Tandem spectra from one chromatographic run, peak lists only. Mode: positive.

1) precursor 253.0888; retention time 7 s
195.0358/999
116.9680/714
59.0631/405
253.0880/108
134.9775/64

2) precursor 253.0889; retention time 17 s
195.0243/999
116.9610/688
59.0589/413
134.9703/55

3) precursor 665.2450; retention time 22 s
315.1152/999
529.1763/912
647.1951/908
333.0885/602
315.0786/566
587.1799/534
443.1174/526
629.1862/476
511.1665/286
528.1660/203
461.1285/202
188.0587/177
233.0773/163
547.1824/141

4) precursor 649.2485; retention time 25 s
649.2530/999
299.1369/145
359.1249/136
301.1213/134
138.9386/100
551.2068/95
531.2143/89
317.9218/83
319.1313/76
484.9390/68
551.0915/64
316.9257/62
136.9409/58
292.8780/53

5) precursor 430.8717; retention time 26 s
234.9172/999
136.9408/818
332.8955/796
430.8691/101
195.0369/56

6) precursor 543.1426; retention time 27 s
291.0539/999
543.1477/168
444.9104/102
318.9580/30

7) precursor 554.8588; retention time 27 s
292.8759/999
318.9226/627
112.8964/551
136.9399/480
554.8531/414
472.8551/386
220.9410/386
218.9456/347
138.9372/328
456.8989/306
276.9008/248
236.9145/243
316.9266/228
300.9523/177

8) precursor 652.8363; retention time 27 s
652.8279/999
292.8791/846
554.8658/825
416.8988/786
318.9153/776
218.9399/455
176.8756/394
276.8983/355
136.9407/341
316.9156/336
234.9130/331
356.8473/322
456.8950/213
570.8425/204

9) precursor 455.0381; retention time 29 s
275.0569/999
218.9444/381
136.9395/278
455.0403/93
291.0533/71

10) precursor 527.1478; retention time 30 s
291.0534/999
275.0585/310
527.1451/102

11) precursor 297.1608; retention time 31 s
59.0636/999
297.1600/882
60.0636/294
237.1068/243
194.0918/149
195.1070/125
238.1042/105
194.1040/102
279.2281/83
196.1001/70
237.0966/61
207.0051/57
195.9203/56
254.0403/47

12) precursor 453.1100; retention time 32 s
259.0843/999
217.0187/615
453.1162/351
335.0720/36
390.9752/36
136.9403/36
217.1042/35
393.1814/30

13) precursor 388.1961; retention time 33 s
105.0700/999
106.0729/594
121.0627/113
122.0683/63
268.1268/53
119.0525/43
79.0559/34
267.1292/32

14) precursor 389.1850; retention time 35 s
195.0369/999
389.1874/851
105.0714/465
106.0742/360
116.9693/350
371.0529/182
107.0783/74
269.1138/56
268.1191/45
119.0519/37
153.0677/34
269.1358/34
139.0755/32
121.0649/30

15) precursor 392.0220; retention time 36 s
332.0517/999
375.2542/694
271.9408/590
376.2587/463
288.0529/338
375.2333/308
302.8905/208
149.0232/146
331.9608/72
149.0304/49

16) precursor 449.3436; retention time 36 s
449.3472/999
376.2616/260
74.0986/161
432.1862/75
293.1873/34
59.0615/32
389.2399/24
431.2317/17
302.1872/14
119.0838/9

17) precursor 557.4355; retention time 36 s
182.1906/999
557.4403/889
399.2481/109
415.2325/63
143.1153/50
170.1306/46
376.9585/45

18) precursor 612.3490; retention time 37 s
237.0907/999
376.2581/998
612.3481/407
195.0343/213
198.1275/130
194.0949/75
377.2672/55
302.1837/37
357.0657/32
116.9678/30
219.1765/30

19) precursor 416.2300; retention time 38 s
119.0856/999
120.0889/658
135.0795/69
136.0834/62

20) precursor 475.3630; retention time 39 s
475.3628/999
376.2594/713
100.1129/92
59.0628/38
302.1889/25

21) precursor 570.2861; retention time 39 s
570.2843/999
195.0362/939
116.9687/123
376.2600/39

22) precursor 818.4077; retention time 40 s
415.2098/999
432.2372/452
387.1811/259
818.4022/208
404.2029/163
119.0862/145
281.1403/58
135.0799/43

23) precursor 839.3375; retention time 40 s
453.1671/999
425.1344/308
839.3322/127
464.3319/39

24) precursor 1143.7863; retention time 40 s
393.2853/999
768.5353/815
376.2589/555
751.5072/300
1143.7825/176

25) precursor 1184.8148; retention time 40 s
434.3108/999
809.5621/329
1184.8088/116

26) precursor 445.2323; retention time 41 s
445.2339/999
59.0627/336
271.2061/143
253.1964/65
157.1025/14
171.1213/12
427.3235/11
399.2863/11

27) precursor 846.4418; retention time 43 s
415.2119/999
432.2377/454
846.4464/204
119.0863/103
281.1382/67
135.0804/35

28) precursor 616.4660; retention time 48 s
616.4580/999
599.4321/210
175.1316/72
233.1736/61
117.0917/43
557.1600/41
291.2130/31
349.2603/26
59.0516/22
398.2338/18
241.1711/18
581.4175/14
556.2576/14
407.2977/14

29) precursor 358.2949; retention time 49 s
341.0938/999
358.2938/962
256.9656/546
274.9749/146
85.0301/134
323.2581/50
152.0632/50
247.0628/49
197.1873/41
98.9767/40
341.1747/38
229.0453/36
305.2434/36
299.2247/34

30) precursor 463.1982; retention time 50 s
463.2002/999
376.2593/652
59.0634/385
445.3287/110
88.0771/85
342.0251/84
407.0957/64
59.0785/63
342.0094/59
427.3216/42
298.9619/31
281.0510/30
427.2238/28
418.8665/28

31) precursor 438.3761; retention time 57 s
239.1479/999
421.2408/215
133.0854/214
421.3535/210
89.0625/130
177.1118/91
315.8930/83
421.2582/82
195.0404/75
341.2708/52
421.2996/48
259.2094/45
151.0973/43
231.8613/43

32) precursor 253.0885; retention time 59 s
195.0359/999
116.9684/711
59.0631/377
253.0884/134
180.0799/86
134.9780/65
88.9376/39

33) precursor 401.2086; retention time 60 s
59.0634/999
356.1705/530
289.0727/273
240.1355/215
384.2487/86
323.0086/79
256.9745/70
341.0931/54

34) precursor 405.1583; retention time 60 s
349.0982/999
405.1562/298
388.1898/231
347.1585/152
293.0272/131
175.0172/95
345.2494/76
59.0626/71
387.3202/60
361.2484/58
293.0504/52
105.0761/42
119.0243/33

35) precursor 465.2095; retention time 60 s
465.2124/999
59.0616/219
429.3282/91
405.1516/65
385.2894/63
447.3456/34
195.0347/34
411.3053/33

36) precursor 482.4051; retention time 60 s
465.3600/999
283.1721/713
447.3512/613
429.3330/367
195.0361/221
401.3346/201
411.3206/185
133.0855/155
279.2317/153
331.2510/133
383.3350/125
89.0636/102
419.3530/94
315.2388/81

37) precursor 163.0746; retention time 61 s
105.0331/999
77.0411/555
120.0826/244
163.0776/213
102.9698/113
75.9461/49

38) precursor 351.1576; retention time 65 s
277.0860/999
193.0645/732
259.0731/226
351.1606/212
233.0605/178
231.0815/158
133.0296/100
230.9706/89
203.0874/72
232.9805/56
221.1022/48
333.2547/47
279.2234/43
234.0588/40

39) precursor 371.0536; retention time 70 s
371.0546/999
116.9661/538
59.0617/531
195.0377/527
310.9901/291
268.2555/253
232.9807/146
354.1792/120
355.0815/90
353.0499/90
175.0153/84
280.0997/80
147.0682/77
311.0155/28

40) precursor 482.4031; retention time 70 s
482.4017/999
184.0726/958
283.1748/539
465.3727/478
447.3423/388
429.3307/298
401.3411/184
133.0851/121
411.3239/118
89.0601/106
279.2276/105
465.3480/96
177.1101/92
419.3512/77

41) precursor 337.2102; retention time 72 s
59.0631/999
337.2132/335
279.0917/248
256.9628/69
277.0250/59
174.9231/31

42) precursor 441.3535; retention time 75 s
405.3367/999
59.0624/415
424.3259/403
364.1920/346
377.3493/338
153.0019/332
383.3134/284
406.2386/219
387.3292/214
381.0238/212
315.1551/193
383.2061/170
305.2497/152
256.9626/139

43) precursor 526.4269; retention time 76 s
385.2719/999
526.4261/426
508.2772/207
327.2002/202
133.0850/60
311.2405/35
283.1793/31
145.0980/31
509.3940/30

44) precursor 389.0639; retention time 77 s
195.0351/999
116.9684/318
371.0536/148
389.0656/63
134.9781/42

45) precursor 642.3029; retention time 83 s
642.3049/999
582.2891/323
526.2627/105
343.1972/93
521.3502/54
479.1922/47
296.0543/37
104.1063/37
162.9518/25
523.2168/24
467.1817/14
526.2334/10
523.1867/10
523.2351/10

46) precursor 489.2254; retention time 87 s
489.2246/999
59.0626/355
237.0816/102
195.0350/84
392.3439/65
472.3412/39
253.0814/33
105.0689/33
429.0133/31
383.1355/20
409.3638/18
278.2159/15
234.2003/15
360.2078/14

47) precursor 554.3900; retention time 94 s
496.3380/999
184.0730/447
554.3851/173
478.3251/35

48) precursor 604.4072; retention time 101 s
546.3525/999
184.0737/110
528.3458/66
519.3223/31

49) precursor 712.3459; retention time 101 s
518.3205/999
459.2488/242
712.3421/100

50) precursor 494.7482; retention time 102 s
300.2902/999
478.3448/582
435.1775/555
184.0759/180
183.0432/180
86.0988/165
184.0857/120
62.9221/35

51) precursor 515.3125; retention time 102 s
515.3116/999
478.3270/163
104.1082/100
485.7751/73
478.2523/41
431.1898/37
313.2718/34
240.1035/31
162.9446/29
475.2140/22
316.9591/22
295.2018/21
419.1815/20
184.0745/19

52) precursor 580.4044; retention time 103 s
522.3534/999
184.0727/411
580.4037/67
504.3428/51

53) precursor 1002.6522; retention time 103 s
1002.6559/999
991.6765/363
496.3408/287
518.3253/132
534.2930/61
991.6407/59
991.7374/32
459.2503/32
184.0747/25
104.1099/24
510.3816/18

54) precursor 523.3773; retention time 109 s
184.0737/999
505.3472/462
185.0767/269
104.1079/194
125.0001/59
105.1101/59
340.2930/47
86.0979/39
521.6834/38

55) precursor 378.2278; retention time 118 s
319.1947/999
378.2279/189
337.2069/117
279.0940/54
361.2850/51
320.2004/48
256.9646/30

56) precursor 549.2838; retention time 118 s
549.2834/999
59.0634/171
184.0736/94
531.3666/36
435.1770/30
185.0786/29
195.0341/24
104.1087/13
229.0032/13
435.1626/9
490.2305/8
513.2250/5
489.2419/5

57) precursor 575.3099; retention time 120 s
575.3105/999
59.0631/104
515.2163/70
557.4598/52
513.2266/22
517.3581/19
532.3237/19
195.0381/16
319.1907/12
279.2287/12
277.2212/12
461.3489/12
461.3673/12
232.9887/11

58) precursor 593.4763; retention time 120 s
593.4726/999
575.4630/965
558.4561/651
557.4482/521
533.3355/297
461.3650/244
279.2314/225
535.3579/221
195.0353/190
435.3354/180
533.3113/168
540.4410/141
403.3528/122
277.2112/116

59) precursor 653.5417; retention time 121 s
653.5436/999
549.3002/118
59.0628/112
532.3371/108
635.4734/90
459.2522/79
635.4160/62
579.4210/53
623.3547/49
259.1693/45
635.5035/43
533.3464/40
510.3473/35
321.2518/31

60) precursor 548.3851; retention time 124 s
184.0731/999
530.3598/391
104.1082/256
489.2379/185
195.0358/104
492.2755/65
125.0003/49
505.2898/38
86.0975/35

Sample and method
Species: Homo sapiens
Clinical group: bipolar disorder (type I)
Method: positive mode QTOF
Material: fasted plasma
Study: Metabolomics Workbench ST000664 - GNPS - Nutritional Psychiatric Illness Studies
